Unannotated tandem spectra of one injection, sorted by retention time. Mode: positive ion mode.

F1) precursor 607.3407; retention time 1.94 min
mz,intensity
59.062,7
117.100,1
184.073,3
322.207,2
329.146,1
329.164,1
367.296,1
395.106,1
445.223,2
451.181,4
457.149,2
457.184,6
457.216,4
458.200,11
476.209,1
491.270,3
493.213,4
504.207,3
504.233,2
508.322,4
519.247,11
519.264,6
519.276,1
525.272,2
525.289,4
546.225,3
546.251,4
547.258,44
549.370,3
554.309,2
589.201,3
607.336,100

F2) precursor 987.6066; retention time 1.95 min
mz,intensity
339.289,3
367.283,14
462.298,4
480.305,34
508.301,18
984.443,1
987.606,100

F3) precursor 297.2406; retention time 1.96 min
mz,intensity
121.027,3
122.033,3
149.023,100
150.026,97
205.086,10
206.087,30
255.176,2
280.163,42
280.264,7
297.239,72

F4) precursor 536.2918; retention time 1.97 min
mz,intensity
165.030,3
183.041,7
229.002,24
379.106,7
415.189,5
435.169,100
476.244,9
491.234,27
519.264,3
536.288,37

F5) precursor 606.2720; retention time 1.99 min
mz,intensity
59.062,3
184.073,4
321.208,4
440.225,3
457.205,22
463.226,2
473.265,3
489.236,3
497.096,2
503.210,12
518.256,30
524.287,6
532.343,12
546.249,100
547.250,3
548.311,9
548.362,13
548.408,3
589.335,3
606.276,76

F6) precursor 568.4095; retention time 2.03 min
mz,intensity
184.072,10
492.343,6
510.355,100
568.408,17

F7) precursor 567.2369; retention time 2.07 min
mz,intensity
59.063,12
102.124,1
507.070,2
507.355,2
526.246,10
567.237,100

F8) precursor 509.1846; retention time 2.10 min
mz,intensity
88.115,2
104.109,2
105.109,1
143.084,1
147.021,1
147.123,1
205.043,1
223.052,13
241.059,3
271.210,2
279.110,1
279.120,1
321.025,4
323.031,1
324.031,1
367.292,6
368.285,35
378.095,3
379.093,4
379.110,1
380.099,4
397.044,2
397.061,6
435.158,4
436.156,4
436.186,2
448.214,2
448.241,2
451.231,1
453.122,28
464.318,2
491.203,1
491.238,2
492.225,24
507.570,2
509.182,100

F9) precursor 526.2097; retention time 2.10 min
mz,intensity
89.060,11
133.085,23
177.112,12
221.138,3
223.051,6
239.148,3
283.175,4
327.201,100
397.060,5
453.124,17
509.186,59
509.404,24
526.217,12

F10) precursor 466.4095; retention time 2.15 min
mz,intensity
239.148,18
292.300,25
293.303,19
294.306,56
310.310,17
311.313,13
312.317,39
392.283,11
421.351,5
423.284,5
448.310,63
466.411,100

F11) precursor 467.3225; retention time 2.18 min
mz,intensity
59.060,1
173.016,1
239.147,4
240.153,1
292.308,1
293.299,6
294.308,3
295.309,5
310.307,1
311.208,1
311.317,5
312.303,1
312.315,1
312.328,1
313.320,3
393.294,4
422.347,2
424.281,2
449.315,11
450.397,1
467.323,100

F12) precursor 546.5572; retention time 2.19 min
mz,intensity
59.062,19
104.107,6
133.063,3
133.089,6
146.980,26
277.215,3
341.303,32
341.327,7
387.211,15
403.247,3
425.222,13
425.244,6
443.241,32
443.278,3
486.280,18
487.274,100
487.310,6
488.230,3
503.242,6
503.265,8
508.273,4
529.239,7
529.265,13
529.374,16
544.574,5

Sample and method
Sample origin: Mus musculus
Time: 24 weeks of age
Strain: C57BL/6
Material: sciatic nerve
Treatment: high-fat diet
Dataset: Metabolomics Workbench ST000676 - GNPS - Effect of high fat diet and streptozotocin treatment on neuropathy
